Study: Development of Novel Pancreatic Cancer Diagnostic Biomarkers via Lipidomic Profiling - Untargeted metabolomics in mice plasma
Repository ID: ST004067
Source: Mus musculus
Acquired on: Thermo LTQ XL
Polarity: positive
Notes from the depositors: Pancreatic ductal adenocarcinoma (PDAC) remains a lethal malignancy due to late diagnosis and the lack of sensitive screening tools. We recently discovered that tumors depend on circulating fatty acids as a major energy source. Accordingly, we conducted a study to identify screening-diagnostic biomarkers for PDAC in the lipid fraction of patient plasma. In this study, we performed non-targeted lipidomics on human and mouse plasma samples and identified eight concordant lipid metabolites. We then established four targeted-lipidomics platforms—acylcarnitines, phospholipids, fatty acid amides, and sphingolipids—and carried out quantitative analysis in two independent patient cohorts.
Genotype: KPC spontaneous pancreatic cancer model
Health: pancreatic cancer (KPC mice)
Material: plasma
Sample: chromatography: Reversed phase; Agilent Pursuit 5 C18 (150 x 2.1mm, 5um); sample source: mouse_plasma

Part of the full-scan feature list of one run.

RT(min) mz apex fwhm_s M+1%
6.32 663.450 4.7e6 5 46
6.33 920.723 4.3e5 2 -
6.34 703.571 5.1e6 4 38
6.41 806.565 2.1e6 7 50
6.42 379.352 7.0e6 7 22
6.46 259.189 3.0e5 7 -
6.46 832.582 2.4e5 2 -
6.47 431.386 3.0e5 4 -
6.47 209.050 2.5e5 9 -
6.50 256.262 2.1e5 14 -
6.51 782.566 1.9e6 6 44
6.56 808.581 2.9e5 4 -
6.64 760.572 2.6e5 13 -
6.79 145.913 2.1e5 11 -
6.80 115.285 2.8e5 7 -
6.80 143.045 2.3e5 7 -
6.81 122.125 2.2e5 11 -
6.83 433.322 4.9e5 8 -
6.83 185.092 2.3e5 7 -
6.83 780.547 2.2e5 16 -
6.84 135.101 2.6e5 15 -
6.85 209.050 2.7e5 10 -
6.87 195.035 2.2e5 6 -
6.89 281.170 2.3e5 6 -
6.92 452.480 8.7e5 6 -
6.92 259.189 3.6e5 10 -
6.96 784.581 1.7e6 9 50
6.96 758.565 3.0e6 8 44
6.97 369.349 1.6e7 8 29
6.97 810.596 8.2e5 8 57
6.97 782.566 3.4e5 4 -
6.98 115.278 6.4e5 5 -
6.98 145.897 5.1e5 3 -
6.98 77.171 4.7e5 7 -
6.98 259.281 4.3e5 3 -
7.02 301.139 5.2e5 17 -
7.03 768.586 7.6e5 6 -
7.03 772.581 8.2e5 7 51
7.03 104.106 4.6e5 15 -
7.04 259.189 4.9e5 3 -
